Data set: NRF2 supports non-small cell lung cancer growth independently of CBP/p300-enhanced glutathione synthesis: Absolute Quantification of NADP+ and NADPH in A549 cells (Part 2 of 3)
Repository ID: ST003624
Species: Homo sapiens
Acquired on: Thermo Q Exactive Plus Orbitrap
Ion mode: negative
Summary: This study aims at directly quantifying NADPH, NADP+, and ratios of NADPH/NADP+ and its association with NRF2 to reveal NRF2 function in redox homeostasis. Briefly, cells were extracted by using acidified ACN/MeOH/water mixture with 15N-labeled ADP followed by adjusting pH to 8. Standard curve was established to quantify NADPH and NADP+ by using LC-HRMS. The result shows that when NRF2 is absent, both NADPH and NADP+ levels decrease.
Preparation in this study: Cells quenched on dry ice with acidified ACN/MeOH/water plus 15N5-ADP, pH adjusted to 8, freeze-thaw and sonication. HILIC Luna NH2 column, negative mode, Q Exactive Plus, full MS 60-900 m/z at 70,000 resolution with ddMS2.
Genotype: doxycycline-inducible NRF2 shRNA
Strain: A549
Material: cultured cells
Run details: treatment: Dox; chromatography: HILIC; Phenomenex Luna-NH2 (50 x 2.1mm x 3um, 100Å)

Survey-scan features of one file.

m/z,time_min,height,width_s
172.023,0.75,3.0e5,4
555.319,0.75,2.8e5,5
214.145,0.75,1.9e5,5
253.075,0.75,1.8e5,6
235.070,0.75,1.7e5,3
66.018,0.75,1.1e5,4
193.054,0.76,1.1e6,6
83.025,0.76,8.5e5,8
569.335,0.76,2.5e5,7
217.101,0.76,2.0e5,4
480.287,0.76,1.9e5,6
322.113,0.76,1.7e5,3
259.112,0.76,1.6e5,6
347.212,0.76,1.4e5,3
448.260,0.76,1.3e5,3
363.207,0.76,1.2e5,3
301.060,0.76,1.1e5,1
153.067,0.76,1.1e5,3
285.101,0.76,1.3e6,7
236.066,0.76,8.1e5,5
307.115,0.76,3.6e5,3
119.017,0.76,3.4e5,8
477.287,0.76,3.0e5,7
495.298,0.76,2.5e5,9
483.298,0.76,2.5e5,6
235.031,0.76,2.4e5,11
493.318,0.76,1.8e5,7
387.251,0.76,1.7e5,3
565.340,0.76,1.6e5,5
537.308,0.76,1.4e5,7
521.313,0.76,1.2e5,4
182.007,0.76,1.1e5,3
232.966,0.76,8.0e4,3
104.036,0.77,1.5e6,6
257.070,0.77,6.2e5,6
199.034,0.77,4.8e5,5
525.309,0.77,4.7e5,6
125.007,0.77,3.7e5,8
174.060,0.77,3.4e5,6
491.302,0.77,3.2e5,7
357.134,0.77,2.7e5,4
278.026,0.77,2.5e5,2
222.050,0.77,2.3e5,4
126.997,0.77,2.3e5,4
270.102,0.77,1.9e5,6
496.282,0.77,1.9e5,5
93.046,0.77,1.8e5,7
318.069,0.77,1.7e5,5
192.070,0.77,1.5e5,2
538.999,0.77,1.4e5,7
320.165,0.77,1.3e5,3
139.986,0.77,1.3e5,6
291.102,0.77,1.2e5,3
465.286,0.77,1.2e5,2
554.341,0.77,1.1e5,2
137.025,0.77,1.0e5,2
196.023,0.77,6.6e5,4
169.012,0.77,5.5e5,5
114.020,0.77,5.0e5,9
229.024,0.77,3.2e5,7
463.272,0.77,2.7e5,6
305.082,0.77,2.6e5,11
125.005,0.77,2.0e5,9
220.065,0.77,1.2e5,2
464.971,0.77,1.2e5,17
553.304,0.77,1.1e5,5
61.989,0.78,8.1e5,4
172.081,0.78,3.0e5,5
115.040,0.78,2.9e5,20
99.020,0.78,1.7e5,14
154.996,0.78,1.3e5,4
190.055,0.78,1.2e5,5
548.958,0.78,1.2e5,13
519.297,0.78,1.1e5,6
431.282,0.78,1.0e5,2
181.014,0.78,9.9e4,3
110.073,0.78,9.2e4,3
650.982,0.78,1.3e5,6
614.988,0.78,1.1e5,7
493.995,0.78,1.0e5,5
126.012,0.79,2.8e5,7
153.029,0.79,1.7e5,11
297.103,0.79,1.3e5,6
280.985,0.79,1.2e5,12
364.000,0.79,9.2e4,3
371.039,0.79,8.8e4,2
658.958,0.80,1.0e5,8
61.020,0.80,9.5e4,4
154.948,0.80,1.9e6,5
124.002,0.80,1.3e6,16
279.990,0.80,1.0e5,5
383.015,0.80,9.9e4,10
195.051,0.80,6.6e4,2
505.282,0.81,7.8e4,2
99.007,0.81,1.4e6,4
137.025,0.81,1.1e5,11
337.975,0.81,1.1e5,6
172.081,0.82,3.4e5,4
82.003,0.82,1.4e5,5
140.981,0.82,1.4e5,15
